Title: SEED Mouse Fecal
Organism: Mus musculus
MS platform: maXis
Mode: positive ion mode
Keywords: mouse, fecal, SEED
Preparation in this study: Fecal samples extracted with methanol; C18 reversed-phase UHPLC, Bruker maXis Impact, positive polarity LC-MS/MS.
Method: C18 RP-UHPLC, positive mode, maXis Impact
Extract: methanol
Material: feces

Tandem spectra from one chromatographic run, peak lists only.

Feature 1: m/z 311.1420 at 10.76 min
{"moz": [121.0620,123.0402,179.0667,181.0806,183.0609,221.1109,237.1066,309.1257,309.1646,311.1419], "I": [19,43,20,100,35,18,18,29,26,20]}

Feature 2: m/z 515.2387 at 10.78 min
{"moz": [123.0392,137.0553,181.0808,197.0744,209.0759,221.1101,223.0904,237.1062,255.1157,513.2561], "I": [100,56,56,59,41,35,36,55,34,38]}

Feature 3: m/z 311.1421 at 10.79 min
{"moz": [121.0612,123.0401,179.0644,181.0815,183.0600,237.1051,253.1379,309.1269,309.1645,311.1419], "I": [16,41,25,100,60,21,18,27,18,32]}

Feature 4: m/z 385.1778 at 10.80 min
{"moz": [121.0601,123.0403,179.0641,181.0804,183.0602,193.0794,195.0961,197.0764,253.1001,255.1165], "I": [36,76,22,59,91,23,28,42,22,100]}

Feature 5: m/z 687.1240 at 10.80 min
{"moz": [123.0403,137.0541,181.0805,197.0758,209.0747,255.1169,329.1527,685.4268,685.5617,687.1232], "I": [8,7,6,5,5,6,9,10,5,100]}

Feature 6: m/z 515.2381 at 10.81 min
{"moz": [123.0399,137.0554,181.0819,193.0813,195.0971,197.0753,209.0757,237.1055,255.1158,267.1160], "I": [100,51,64,33,28,42,40,38,53,29]}

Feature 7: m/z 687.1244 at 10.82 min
{"moz": [123.0401,137.0550,181.0808,209.0757,237.1057,255.1164,329.1500,685.4203,685.5626,687.1231], "I": [11,6,6,5,5,9,8,8,7,100]}

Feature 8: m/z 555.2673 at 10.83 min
{"moz": [123.0400,137.0564,181.0800,193.0810,195.0959,235.1276,237.1069,267.1148,295.1497,311.1420], "I": [100,46,59,44,38,34,50,39,34,37]}

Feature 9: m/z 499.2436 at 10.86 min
{"moz": [123.0395,137.0553,177.0882,181.0805,193.0804,195.0969,209.0755,237.1044,255.1150,295.1462], "I": [100,38,26,57,28,45,40,38,54,35]}

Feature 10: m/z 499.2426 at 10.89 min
{"moz": [123.0398,179.0654,181.0804,195.0963,197.0751,209.0758,235.1286,237.1063,255.1157,295.1460], "I": [100,46,80,41,62,52,42,59,69,43]}

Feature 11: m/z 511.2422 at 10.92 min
{"moz": [123.0399,137.0556,181.0804,193.0803,195.0966,197.0746,209.0744,237.1065,251.1225,267.1168], "I": [100,40,44,38,36,37,60,34,30,37]}

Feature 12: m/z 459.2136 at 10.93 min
{"moz": [123.0397,137.0557,165.0483,181.0804,183.0608,197.0753,237.1060,255.1162,269.1312,457.3345], "I": [100,75,45,57,60,75,37,95,51,42]}

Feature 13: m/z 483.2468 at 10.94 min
{"moz": [123.0392,181.0811,197.0744,209.0743,221.1118,223.0903,237.1060,251.1188,295.1466,481.2334], "I": [100,43,50,37,44,45,55,38,42,42]}

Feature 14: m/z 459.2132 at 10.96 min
{"moz": [123.0394,137.0549,181.0811,183.0594,193.0798,195.0968,197.0760,237.1047,255.1149,269.1311], "I": [100,45,40,35,30,32,55,27,71,27]}

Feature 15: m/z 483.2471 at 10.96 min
{"moz": [123.0400,137.0561,181.0809,209.0758,223.0913,235.1275,237.1049,255.1161,295.1498,483.2438], "I": [100,41,70,35,54,38,55,41,40,34]}

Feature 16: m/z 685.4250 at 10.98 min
{"moz": [123.0408,137.0550,181.0806,197.0758,209.0745,237.1050,253.0987,255.1166,329.1536,685.4253], "I": [3,2,2,1,1,1,1,1,2,100]}

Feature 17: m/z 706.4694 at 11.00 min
{"moz": [123.0397,181.0805,195.0959,197.0761,255.1181,329.1520,387.1946,403.1898,525.3400,706.4698], "I": [5,4,4,5,4,6,4,4,3,100]}

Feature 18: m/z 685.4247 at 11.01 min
{"moz": [123.0406,137.0558,181.0801,197.0743,209.0750,237.1066,255.1147,329.1515,683.5835,685.4249], "I": [2,1,1,1,1,1,1,1,1,100]}

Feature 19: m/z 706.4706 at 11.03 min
{"moz": [123.0395,137.0547,181.0808,197.0751,255.1168,329.1515,385.1793,403.1898,438.2809,706.4711], "I": [4,5,3,6,4,5,3,4,3,100]}

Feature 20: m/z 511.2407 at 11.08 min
{"moz": [123.0397,137.0553,179.0652,181.0802,195.0967,197.0754,209.0753,237.1074,251.1228,267.1160], "I": [100,37,35,44,46,42,55,35,40,44]}

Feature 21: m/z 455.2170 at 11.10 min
{"moz": [121.0608,123.0396,137.0553,165.0498,181.0821,193.0798,197.0756,209.0750,223.0903,237.1065], "I": [33,100,29,33,64,34,31,35,37,36]}

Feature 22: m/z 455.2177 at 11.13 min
{"moz": [123.0397,137.0547,181.0803,193.0814,195.0950,197.0760,209.0762,235.1245,255.1138,267.1153], "I": [100,51,60,35,43,39,89,42,44,38]}

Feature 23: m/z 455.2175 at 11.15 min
{"moz": [123.0398,137.0556,179.0651,181.0798,193.0807,197.0756,209.0744,223.0921,237.1077,267.1162], "I": [100,39,33,34,59,36,74,30,30,39]}

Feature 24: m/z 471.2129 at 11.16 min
{"moz": [123.0400,137.0551,165.0493,181.0814,193.0821,197.0756,209.0767,255.1166,267.1165,469.2316], "I": [100,40,26,38,30,37,56,38,36,30]}

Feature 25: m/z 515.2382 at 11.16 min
{"moz": [123.0399,137.0549,179.0651,181.0812,195.0961,197.0751,209.0743,237.1073,255.1191,267.1172], "I": [100,46,34,83,33,48,48,34,51,27]}

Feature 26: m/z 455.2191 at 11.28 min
{"moz": [123.0397,137.0556,181.0813,183.0601,193.0802,197.0765,209.0758,223.0928,255.1161,267.1179], "I": [100,42,38,34,49,38,71,38,41,45]}

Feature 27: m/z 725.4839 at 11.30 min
{"moz": [123.0402,137.0554,193.0803,197.0755,237.1064,329.1525,409.2548,685.4235,686.4272,725.4837], "I": [10,5,7,5,5,4,5,14,5,100]}

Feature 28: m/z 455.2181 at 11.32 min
{"moz": [121.0608,123.0404,137.0556,181.0802,183.0606,193.0806,209.0752,221.1128,255.1168,455.2186], "I": [31,100,52,45,44,51,73,30,41,29]}

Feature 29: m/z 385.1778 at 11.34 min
{"moz": [121.0614,123.0399,125.0205,137.0541,165.0497,181.0813,183.0609,197.0766,237.1063,255.1175], "I": [29,81,19,26,20,45,60,34,32,100]}

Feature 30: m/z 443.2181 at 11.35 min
{"moz": [123.0401,179.0660,181.0806,183.0610,195.0950,197.0767,223.0921,237.1067,255.1147,443.2201], "I": [100,28,51,31,28,40,26,51,52,26]}
